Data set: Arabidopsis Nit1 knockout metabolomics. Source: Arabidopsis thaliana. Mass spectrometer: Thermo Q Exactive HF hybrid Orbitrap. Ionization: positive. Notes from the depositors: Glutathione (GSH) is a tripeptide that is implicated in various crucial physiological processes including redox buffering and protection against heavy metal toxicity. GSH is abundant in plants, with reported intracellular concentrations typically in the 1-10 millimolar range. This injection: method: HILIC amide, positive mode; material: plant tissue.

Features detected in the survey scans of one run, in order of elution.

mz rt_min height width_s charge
425.1574 3.42 2.0e6 5 1
130.0500 3.42 3.7e6 2 -
95.0856 3.45 4.7e6 4 -
139.0503 3.45 3.8e6 6 1
118.0652 3.45 2.3e6 11 -
104.0707 3.45 1.8e6 2 -
156.1132 3.45 1.4e6 6 -
176.0378 3.45 1.3e6 18 -
289.0557 3.45 1.1e6 5 -
107.0856 3.45 8.1e5 6 -
147.1169 3.45 8.1e5 6 -
339.1075 3.45 7.8e5 3 -
406.2442 3.46 5.1e6 5 1
229.1436 3.46 4.4e6 1 -
328.1428 3.46 3.2e6 1 -
130.0653 3.46 2.8e6 2 -
254.1025 3.46 2.6e6 2 -
227.1642 3.46 2.2e6 5 1
268.1393 3.46 2.1e6 5 1
573.4885 3.46 1.9e6 2 1
241.1436 3.46 1.6e6 8 1
119.0856 3.46 1.4e6 8 -
571.4728 3.46 1.4e6 2 1
762.5282 3.46 1.2e6 2 1
160.0758 3.46 1.2e6 3 -
227.1278 3.46 1.2e6 2 -
98.0602 3.46 1.1e6 3 -
264.1269 3.46 9.4e5 1 -
226.1521 3.46 9.0e5 6 -
626.2085 3.46 8.7e5 2 -
575.5044 3.46 8.7e5 2 1
162.0762 3.46 8.6e5 3 -
834.5405 3.47 5.5e6 2 1
432.2596 3.47 1.8e6 7 1
856.5241 3.47 1.1e6 2 -
760.5128 3.47 1.1e6 2 1
305.1499 3.48 2.7e6 11 1
163.0425 3.49 1.0e6 5 1
163.1330 3.51 2.2e6 113 -
130.1592 3.51 1.4e6 5 -
88.0758 3.55 3.2e6 22 -
598.2500 3.55 9.8e5 10 -
425.1576 3.58 2.3e6 12 1
353.1922 3.62 2.3e6 7 1
409.1837 3.62 2.0e6 9 1
130.1592 3.62 1.6e6 9 -
174.1127 3.62 1.4e6 13 1
92.0370 3.62 1.4e6 4 -
159.0442 3.62 1.2e6 7 1
374.1215 3.62 7.6e5 7 1
193.0498 3.66 2.7e6 10 1
212.1032 3.66 1.7e6 9 1
209.1175 3.66 1.0e6 10 1
427.1733 3.66 7.9e5 9 1
146.0635 3.67 2.2e6 3 -
228.0867 3.67 7.6e5 8 1
118.0652 3.73 2.5e6 3 -
252.1093 3.74 5.8e6 9 1
146.0635 3.74 2.2e6 17 -
782.5693 3.74 1.6e6 20 1
130.1592 3.74 1.5e6 5 -
154.0500 3.74 1.3e6 19 -
362.0639 3.74 9.4e5 6 1
346.0900 3.74 8.0e5 5 1
399.1057 3.74 7.9e5 17 -
176.0919 3.75 9.5e5 6 -
136.0619 3.75 8.2e5 11 -
118.0652 3.76 2.7e6 12 1
379.1797 3.76 7.5e5 18 1
233.0593 3.81 1.0e6 9 1
378.1762 3.81 4.7e6 18 -
780.5539 3.81 2.2e6 17 1
282.0975 3.81 1.4e6 10 1
199.0966 3.81 1.2e6 11 1
310.1499 3.83 8.5e5 11 1
189.1275 3.86 1.7e6 9 1
85.0649 3.86 1.0e6 6 1
111.0554 3.86 8.2e5 23 -
124.0394 3.89 4.3e6 3 1
282.1550 3.90 2.1e6 10 1
130.1591 3.90 1.6e6 5 -
85.0649 3.90 1.1e6 4 -
143.0816 3.93 8.6e5 31 -
758.5693 3.96 1.8e6 18 1
778.5386 3.97 1.4e6 16 1
214.0802 3.99 7.6e5 32 -
88.0758 4.00 3.1e6 13 -
148.0605 4.01 2.3e6 7 1
756.5542 4.03 2.4e6 15 1
146.0635 4.03 2.0e6 4 -
92.0370 4.03 1.2e6 4 -
146.0635 4.05 2.1e6 7 -
281.1405 4.05 9.8e5 5 -
346.0900 4.05 9.8e5 7 -
118.0652 4.06 2.4e6 4 -
130.1591 4.08 1.8e6 11 -
427.1370 4.08 1.5e6 13 1
323.1638 4.08 1.3e6 9 1
362.0640 4.08 1.2e6 7 -
163.0583 4.08 7.8e5 8 -
